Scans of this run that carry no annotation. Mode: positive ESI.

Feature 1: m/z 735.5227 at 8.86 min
#  peak_mz  Int.
1  196.8673  60
2  275.1217  51
3  735.5253  999

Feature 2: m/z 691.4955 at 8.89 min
#  peak_mz  Int.
1  80.9473  38
2  198.8611  65
3  200.8586  56
4  514.2949  42
5  691.4966  999

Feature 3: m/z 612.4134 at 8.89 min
#  peak_mz  Int.
1  255.2287  44
2  258.8199  24
3  283.2641  63
4  609.3438  50
5  612.4145  999

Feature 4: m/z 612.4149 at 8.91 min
#  peak_mz  Int.
1  140.0672  22
2  239.0909  15
3  283.2649  33
4  331.2156  17
5  359.2126  17
6  609.3361  56
7  609.4088  29
8  610.3386  43
9  612.4149  999

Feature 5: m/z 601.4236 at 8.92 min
#  peak_mz  Int.
1  117.0907  90
2  267.1249  49
3  301.2115  999
4  302.2138  247
5  313.2011  53
6  331.2065  144
7  332.2149  53
8  344.2245  83
9  371.2327  54
10  389.2548  131
11  447.2968  239
12  493.3716  51
13  503.3109  51
14  505.3402  221
15  535.3265  113
16  563.3737  86
17  564.3761  94
18  599.3900  102

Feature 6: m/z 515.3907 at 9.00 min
#  peak_mz  Int.
1  117.0722  25
2  184.8866  42
3  196.8674  22
4  256.2619  47
5  257.2703  18
6  283.2691  27
7  371.2156  25
8  513.3557  170
9  513.5099  25
10  515.3928  999

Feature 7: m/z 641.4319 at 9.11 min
#  peak_mz  Int.
1  171.0114  28
2  283.2642  27
3  311.2957  52
4  505.3264  24
5  607.3906  27
6  638.6063  21
7  639.4032  24
8  641.4345  999

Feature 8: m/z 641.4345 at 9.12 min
#  peak_mz  Int.
1  283.2574  14
2  284.2650  17
3  311.2929  40
4  607.3910  15
5  639.4474  15
6  641.4337  999

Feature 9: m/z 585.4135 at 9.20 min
#  peak_mz  Int.
1  206.8921  47
2  283.2659  41
3  287.1576  89
4  305.1624  101
5  337.2349  42
6  361.2339  999
7  362.2374  278
8  363.2396  35
9  558.0129  66
10  583.3954  43
11  583.5502  107
12  585.4120  158

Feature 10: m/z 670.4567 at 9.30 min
#  peak_mz  Int.
1  107.9662  44
2  256.8222  42
3  309.2438  63
4  311.2935  103
5  312.2953  91
6  637.4431  47
7  639.4579  52
8  670.4568  999

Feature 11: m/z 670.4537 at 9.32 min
#  peak_mz  Int.
1  311.2929  46
2  312.2971  21
3  670.4542  999

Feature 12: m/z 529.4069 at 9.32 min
#  peak_mz  Int.
1  493.3217  149
2  495.3499  52
3  529.4083  999

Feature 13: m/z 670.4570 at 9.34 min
#  peak_mz  Int.
1  242.8504  12
2  283.2616  18
3  311.2949  14
4  493.3188  13
5  494.3382  13
6  505.3460  11
7  552.2886  11
8  670.4562  999

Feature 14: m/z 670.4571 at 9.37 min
#  peak_mz  Int.
1  80.9456  18
2  311.2985  14
3  670.4570  999

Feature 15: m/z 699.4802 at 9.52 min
#  peak_mz  Int.
1  661.4407  54
2  662.4391  34
3  699.4807  999

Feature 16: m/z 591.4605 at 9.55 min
#  peak_mz  Int.
1  121.0988  63
2  133.0994  60
3  139.1112  76
4  185.1221  72
5  275.2010  75
6  277.2184  63
7  307.2651  61
8  309.2008  62
9  311.2198  179
10  312.2222  66
11  339.2517  859
12  340.2606  143
13  391.3601  108
14  588.5526  352
15  589.4074  145
16  589.4463  180
17  589.5543  117
18  591.4643  999

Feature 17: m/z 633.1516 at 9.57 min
#  peak_mz  Int.
1  223.0647  44
2  224.0643  15
3  225.0401  22
4  225.0624  17
5  268.9989  15
6  283.0483  15
7  285.0118  18
8  286.0124  15
9  299.0651  21
10  301.0583  22
11  341.0235  14
12  355.0709  52
13  356.0720  28
14  357.0677  100
15  358.0671  22
16  361.0295  18
17  373.0960  24
18  633.1508  999

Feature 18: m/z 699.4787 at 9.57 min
#  peak_mz  Int.
1  311.3005  11
2  384.3203  13
3  633.1461  20
4  661.4408  40
5  662.4350  24
6  663.4476  13
7  699.4774  999

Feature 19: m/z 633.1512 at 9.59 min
#  peak_mz  Int.
1  223.0637  25
2  225.0420  15
3  225.0601  13
4  266.9994  16
5  268.9963  15
6  281.0562  13
7  285.0076  17
8  286.0159  15
9  287.0051  14
10  299.0606  12
11  300.0612  24
12  301.0632  16
13  355.0758  20
14  356.0730  24
15  357.0701  61
16  358.0688  28
17  373.0979  17
18  633.1521  999

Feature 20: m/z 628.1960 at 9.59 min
#  peak_mz  Int.
1  167.0575  107
2  223.0635  515
3  224.0648  126
4  225.0414  244
5  266.9991  253
6  281.0511  313
7  282.0502  99
8  285.0103  364
9  299.0619  359
10  300.0617  99
11  301.0591  105
12  341.0172  131
13  355.0710  999
14  356.0720  295
15  357.0646  173
16  359.0309  183
17  371.1035  253
18  625.0449  101

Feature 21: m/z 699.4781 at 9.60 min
#  peak_mz  Int.
1  80.9503  22
2  131.0825  30
3  187.1474  30
4  242.8467  26
5  355.3010  52
6  356.2993  20
7  367.2986  25
8  384.3281  447
9  385.3284  148
10  401.3542  223
11  402.3557  63
12  661.4401  98
13  665.6019  134
14  666.6010  61
15  667.6088  32
16  699.4780  999

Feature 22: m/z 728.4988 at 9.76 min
#  peak_mz  Int.
1  184.8888  17
2  685.4470  18
3  728.4987  999

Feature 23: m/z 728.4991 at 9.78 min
#  peak_mz  Int.
1  184.8884  28
2  286.8001  23
3  446.7090  22
4  587.3639  22
5  619.4205  22
6  685.4327  53
7  728.5003  999

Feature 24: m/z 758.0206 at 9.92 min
#  peak_mz  Int.
1  80.9484  47
2  184.0718  76
3  285.8156  52
4  342.7754  87
5  361.2324  73
6  641.4633  61
7  758.0240  999

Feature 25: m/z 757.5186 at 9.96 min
#  peak_mz  Int.
1  80.9450  26
2  184.0707  29
3  342.7668  27
4  641.4716  59
5  757.5191  999

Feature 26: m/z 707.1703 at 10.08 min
#  peak_mz  Int.
1  223.0623  26
2  224.0645  14
3  225.0555  17
4  287.0061  16
5  299.0628  23
6  300.0637  21
7  301.0618  20
8  343.0176  15
9  355.0714  49
10  356.0697  48
11  357.0704  69
12  358.0696  17
13  359.0284  25
14  360.0273  19
15  361.0251  31
16  373.0991  24
17  431.0816  17
18  707.1703  999

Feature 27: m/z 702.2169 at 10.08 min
#  peak_mz  Int.
1  149.0440  102
2  223.0621  344
3  224.0650  105
4  225.0442  221
5  266.9992  176
6  281.0513  262
7  285.0094  231
8  297.0833  105
9  299.0622  335
10  341.0170  255
11  355.0706  999
12  356.0706  424
13  357.0675  199
14  359.0282  290
15  371.1017  339
16  372.1019  107
17  429.0892  181
18  430.0876  116

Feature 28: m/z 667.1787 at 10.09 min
#  peak_mz  Int.
1  147.0657  179
2  149.0433  198
3  167.0558  218
4  207.0319  165
5  221.0842  239
6  225.0402  292
7  239.0934  246
8  285.0111  249
9  299.0643  176
10  311.2932  177
11  341.0182  712
12  342.0191  420
13  355.0721  288
14  359.0287  999
15  360.0301  373
16  361.0282  204
17  429.0872  532
18  430.0905  205

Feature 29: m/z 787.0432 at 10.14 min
#  peak_mz  Int.
1  80.9479  58
2  90.9768  74
3  184.0715  129
4  190.9012  79
5  206.8933  58
6  284.8130  161
7  285.8146  101
8  619.4912  66
9  787.0410  999

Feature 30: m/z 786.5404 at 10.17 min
#  peak_mz  Int.
1  80.9472  43
2  184.0720  61
3  284.8133  119
4  344.7703  41
5  400.7316  43
6  786.5410  999

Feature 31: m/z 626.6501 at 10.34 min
#  peak_mz  Int.
1  289.9392  41
2  394.9734  39
3  416.9776  30
4  476.0003  31
5  477.9926  37
6  478.9995  46
7  540.0078  33
8  541.0078  141
9  542.0121  54
10  559.0151  39
11  622.0229  33
12  623.0334  999
13  624.0340  673
14  625.0369  74

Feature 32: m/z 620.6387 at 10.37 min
#  peak_mz  Int.
1  289.9420  50
2  290.9279  44
3  331.9546  93
4  333.9494  34
5  351.9624  79
6  353.9566  48
7  373.9632  35
8  393.9719  187
9  395.9673  46
10  413.9773  89
11  415.9725  114
12  455.9874  197
13  457.9857  55
14  475.9938  192
15  477.9902  338
16  540.0070  999
17  541.0089  95
18  558.0188  298

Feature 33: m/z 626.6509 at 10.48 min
#  peak_mz  Int.
1  393.9677  49
2  394.9732  32
3  455.9873  39
4  476.9944  30
5  477.9817  45
6  478.9927  35
7  541.0103  136
8  542.0129  64
9  559.0148  38
10  622.0317  41
11  623.0325  999
12  624.0358  642
13  625.0358  107

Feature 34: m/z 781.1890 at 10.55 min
#  peak_mz  Int.
1  223.0631  33
2  224.0649  21
3  225.0606  15
4  281.0490  27
5  284.8151  16
6  297.0801  19
7  299.0627  49
8  300.0613  27
9  342.0150  19
10  343.0125  15
11  355.0695  47
12  356.0715  64
13  357.0657  59
14  359.0338  20
15  371.1005  27
16  373.1025  20
17  431.0941  22
18  781.1891  999

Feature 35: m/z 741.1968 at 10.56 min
#  peak_mz  Int.
1  147.0651  194
2  149.0447  455
3  167.0545  200
4  221.0833  178
5  225.0423  199
6  239.0942  217
7  281.0505  542
8  282.0508  127
9  283.0489  160
10  299.0609  999
11  300.0623  150
12  341.0182  350
13  355.0702  179
14  359.0294  514
15  360.0286  131
16  361.0252  131
17  415.0358  404
18  416.0391  140

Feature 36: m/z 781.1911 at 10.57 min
#  peak_mz  Int.
1  91.0560  16
2  190.9006  20
3  223.0655  42
4  224.0621  15
5  281.0516  20
6  284.8131  25
7  285.0103  33
8  299.0631  32
9  300.0602  29
10  355.0681  64
11  356.0733  43
12  357.0668  96
13  358.0674  37
14  360.0281  27
15  361.0309  21
16  371.1039  17
17  431.0899  17
18  781.1893  999

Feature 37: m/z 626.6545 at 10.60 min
#  peak_mz  Int.
1  190.9009  74
2  290.9294  34
3  393.9678  49
4  475.9909  32
5  476.9984  38
6  477.9926  45
7  478.9951  72
8  540.0057  67
9  541.0125  120
10  542.0122  67
11  559.0218  34
12  622.0212  36
13  623.0334  999
14  624.0344  643
15  625.0387  94

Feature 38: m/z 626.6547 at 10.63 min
#  peak_mz  Int.
1  190.9034  54
2  393.9727  33
3  415.9740  41
4  456.9864  38
5  457.9914  35
6  476.9932  42
7  478.9884  59
8  541.0090  133
9  542.0107  103
10  559.0142  69
11  622.0308  39
12  623.0332  999
13  624.0347  701
14  625.0376  101

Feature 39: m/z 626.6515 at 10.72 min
#  peak_mz  Int.
1  190.9005  72
2  331.9586  32
3  457.9806  30
4  477.0023  42
5  477.9952  44
6  478.9916  44
7  540.0075  65
8  541.0057  133
9  542.0121  68
10  559.0236  95
11  622.0317  40
12  623.0340  999
13  624.0338  696
14  625.0352  86

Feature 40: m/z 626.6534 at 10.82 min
#  peak_mz  Int.
1  190.9015  57
2  394.9708  36
3  416.9744  36
4  456.9904  48
5  475.9967  33
6  477.0029  46
7  477.9944  65
8  478.9911  52
9  540.0046  52
10  541.0072  166
11  542.0081  81
12  559.0209  51
13  622.0279  38
14  623.0322  999
15  624.0335  674
16  625.0400  77

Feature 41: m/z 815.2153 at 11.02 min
#  peak_mz  Int.
1  147.0654  116
2  149.0445  246
3  167.0550  147
4  221.0849  300
5  239.0948  414
6  267.0015  93
7  281.0503  298
8  285.0072  246
9  299.0620  363
10  341.0152  150
11  355.0694  999
12  356.0711  305
13  357.0712  146
14  358.0675  99
15  359.0293  221
16  400.9820  110
17  415.0404  232
18  418.9953  114

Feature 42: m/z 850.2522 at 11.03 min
#  peak_mz  Int.
1  190.9007  124
2  223.0622  213
3  225.0414  85
4  281.0517  138
5  285.0092  163
6  297.0833  102
7  299.0625  166
8  341.0178  112
9  355.0702  999
10  356.0724  277
11  357.0654  192
12  359.0270  371
13  371.1016  323
14  372.1018  144
15  429.0890  236
16  430.0885  110
17  431.0907  82
18  445.1200  142

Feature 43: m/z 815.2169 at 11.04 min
#  peak_mz  Int.
1  147.0637  120
2  149.0436  242
3  167.0564  123
4  221.0833  302
5  225.0414  99
6  239.0925  419
7  281.0515  269
8  285.0074  185
9  299.0620  476
10  342.0151  129
11  344.9716  100
12  355.0712  999
13  356.0692  319
14  357.0651  227
15  359.0279  211
16  360.0284  138
17  415.0428  126
18  418.9974  94

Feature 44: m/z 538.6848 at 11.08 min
#  peak_mz  Int.
1  137.1311  52
2  190.8982  52
3  281.2966  204
4  282.2795  999
5  283.2784  199
6  284.2861  55
7  299.3033  112
8  300.3136  54
9  318.7910  104
10  319.7999  56
11  336.7997  87
12  363.7928  169
13  373.1647  56
14  381.8029  131
15  408.7909  121
16  426.8036  183
17  453.7835  166
18  536.3220  66

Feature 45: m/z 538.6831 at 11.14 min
#  peak_mz  Int.
1  190.9057  88
2  274.7964  66
3  280.8657  63
4  281.0474  63
5  281.2941  178
6  282.2801  999
7  283.2828  199
8  290.7934  58
9  299.3061  282
10  318.7923  214
11  319.7914  58
12  336.8022  173
13  355.0706  93
14  363.7869  179
15  381.7976  101
16  408.7836  137
17  426.7965  92
18  453.7859  196

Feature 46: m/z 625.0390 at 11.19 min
#  peak_mz  Int.
1  477.9901  42
2  540.0071  112
3  558.0176  33
4  622.0298  999
5  623.0326  173

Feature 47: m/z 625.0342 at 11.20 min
#  peak_mz  Int.
1  477.9893  40
2  540.0073  113
3  558.0166  35
4  622.0295  999
5  623.0330  174

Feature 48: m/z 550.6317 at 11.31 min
#  peak_mz  Int.
1  115.9635  47
2  123.1148  51
3  179.0683  44
4  298.3523  49
5  305.1380  42
6  494.0079  136
7  548.0507  74
8  550.6304  999

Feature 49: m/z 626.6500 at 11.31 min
#  peak_mz  Int.
1  456.9891  39
2  477.9937  37
3  478.9931  52
4  540.0079  35
5  541.0081  111
6  542.0063  48
7  559.0184  55
8  622.0253  51
9  623.0331  999
10  624.0337  689
11  625.0349  73

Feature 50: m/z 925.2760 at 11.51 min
#  peak_mz  Int.
1  223.0638  218
2  281.0515  102
3  285.0102  118
4  297.0792  87
5  299.0612  164
6  341.0170  150
7  355.0690  999
8  356.0686  350
9  357.0685  185
10  359.0270  325
11  360.0288  102
12  371.0986  476
13  372.1013  152
14  373.0956  93
15  429.0883  365
16  430.0882  192
17  445.1221  163
18  447.1223  84

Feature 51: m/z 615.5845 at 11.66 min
#  peak_mz  Int.
1  80.9486  82
2  107.9662  127
3  275.0530  50
4  445.2581  55
5  455.9861  47
6  613.3815  46
7  615.5852  999

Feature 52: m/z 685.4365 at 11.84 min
#  peak_mz  Int.
1  132.9869  65
2  184.8875  67
3  190.8998  80
4  237.1054  68
5  251.1270  62
6  284.2694  70
7  284.8127  74
8  295.1101  54
9  325.1666  55
10  683.4417  70
11  685.4375  999

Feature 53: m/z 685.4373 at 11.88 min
#  peak_mz  Int.
1  685.4377  999

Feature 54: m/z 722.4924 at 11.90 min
#  peak_mz  Int.
1  495.2650  83
2  496.2685  35
3  551.3310  105
4  552.3321  37
5  607.3912  90
6  608.3934  35
7  663.4554  59
8  685.4373  999
9  686.4406  304

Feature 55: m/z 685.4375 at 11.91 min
#  peak_mz  Int.
1  685.4377  999

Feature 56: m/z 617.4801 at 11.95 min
#  peak_mz  Int.
1  331.9564  42
2  349.9655  32
3  393.9707  77
4  413.9792  44
5  455.9890  69
6  475.9931  37
7  477.9897  90
8  540.0096  260
9  558.0178  112
10  559.5178  999
11  560.5206  311
12  561.5291  69
13  615.5861  278

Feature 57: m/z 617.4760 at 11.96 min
#  peak_mz  Int.
1  289.9430  32
2  331.9529  52
3  351.9583  37
4  353.9581  42
5  393.9702  92
6  413.9782  67
7  415.9734  51
8  455.9890  51
9  475.9984  68
10  477.9889  131
11  540.0063  389
12  558.0187  118
13  559.5193  999
14  560.5216  404
15  561.5209  80
16  615.5874  194

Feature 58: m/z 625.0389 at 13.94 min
#  peak_mz  Int.
1  477.9891  40
2  540.0059  110
3  558.0160  34
4  622.0287  999
5  623.0320  170

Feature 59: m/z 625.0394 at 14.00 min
#  peak_mz  Int.
1  477.9887  45
2  540.0059  121
3  558.0171  35
4  622.0286  999
5  623.0322  176

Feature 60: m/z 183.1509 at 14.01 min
#  peak_mz  Int.
1  67.9353  45
2  72.0808  97
3  72.9375  207
4  74.9528  59
5  97.9691  999
6  98.9362  54
7  98.9633  62
8  100.9334  91
9  112.9565  71
10  113.9646  294
11  114.9576  48
12  115.9803  63
13  116.9726  215
14  118.9435  219
15  126.9684  101
16  128.9389  82
17  131.9742  105
18  141.9584  167

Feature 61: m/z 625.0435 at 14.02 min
#  peak_mz  Int.
1  477.9940  42
2  540.0112  115
3  558.0220  35
4  622.0349  999
5  623.0378  172

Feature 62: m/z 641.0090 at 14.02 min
#  peak_mz  Int.
1  249.4694  298
2  602.0252  999

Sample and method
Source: Homo sapiens
Acquired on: maXis
Preparation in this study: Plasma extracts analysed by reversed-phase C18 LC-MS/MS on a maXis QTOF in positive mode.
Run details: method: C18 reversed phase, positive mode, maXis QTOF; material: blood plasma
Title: ONR - Human-Plasma - QTOF
